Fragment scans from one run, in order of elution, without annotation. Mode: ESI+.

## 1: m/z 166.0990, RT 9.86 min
strong (>30%): 166.0977
medium (5-30%): 143.9945 124.0838 163.0179 162.0073 125.0815

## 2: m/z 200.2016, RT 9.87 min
strong (>30%): 137.9596 102.0904 176.0199 88.0779 116.1034 135.9666 190.0434 177.9732 149.0615

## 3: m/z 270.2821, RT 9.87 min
strong (>30%): 147.1186 229.1060 254.0680 95.0912 245.9355 213.0044 240.8873 240.2249
medium (5-30%): 229.2156

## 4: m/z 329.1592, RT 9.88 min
strong (>30%): 329.1543
medium (5-30%): 156.9024 270.2875 304.1927 139.0685 283.1515 310.3166 216.0518 211.1103 207.1250 113.0934 166.0909 163.0167 223.0899 253.1494

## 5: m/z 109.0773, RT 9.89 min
strong (>30%): 109.0760
medium (5-30%): 98.9542 98.0112

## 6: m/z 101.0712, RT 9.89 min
strong (>30%): 101.0726
medium (5-30%): 100.1080 100.0752 100.9471

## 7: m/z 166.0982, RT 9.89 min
strong (>30%): 166.0992
medium (5-30%): 143.9931 124.0864 125.9812
weak (<5%): 125.0734

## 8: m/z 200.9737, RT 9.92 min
strong (>30%): 200.9715
medium (5-30%): 155.9704 177.0216 177.9608 137.9611 196.9863 120.9786 178.8936 196.0048 141.9410 174.1007 187.9688 88.0774 171.9881 192.9051

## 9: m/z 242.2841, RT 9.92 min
strong (>30%): 184.8975 186.2153 219.0215 236.9293

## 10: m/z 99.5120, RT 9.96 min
strong (>30%): 88.0063 92.9482

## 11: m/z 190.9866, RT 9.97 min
strong (>30%): 167.9636 105.9638 149.9528
medium (5-30%): 184.9749 121.9666 107.9589 150.9567 169.9569 138.9611

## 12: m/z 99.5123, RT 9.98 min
strong (>30%): 92.9483 88.0036 96.0097 87.0036

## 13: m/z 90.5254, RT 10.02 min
strong (>30%): 87.0066
medium (5-30%): 88.0047 86.9373

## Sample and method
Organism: Homo sapiens
Acquired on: maXis
Preparation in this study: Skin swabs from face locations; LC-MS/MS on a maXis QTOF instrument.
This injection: treatment: Colgate facial cleanser; material: facial skin swab; time: day 14, 0 hours after use
Title: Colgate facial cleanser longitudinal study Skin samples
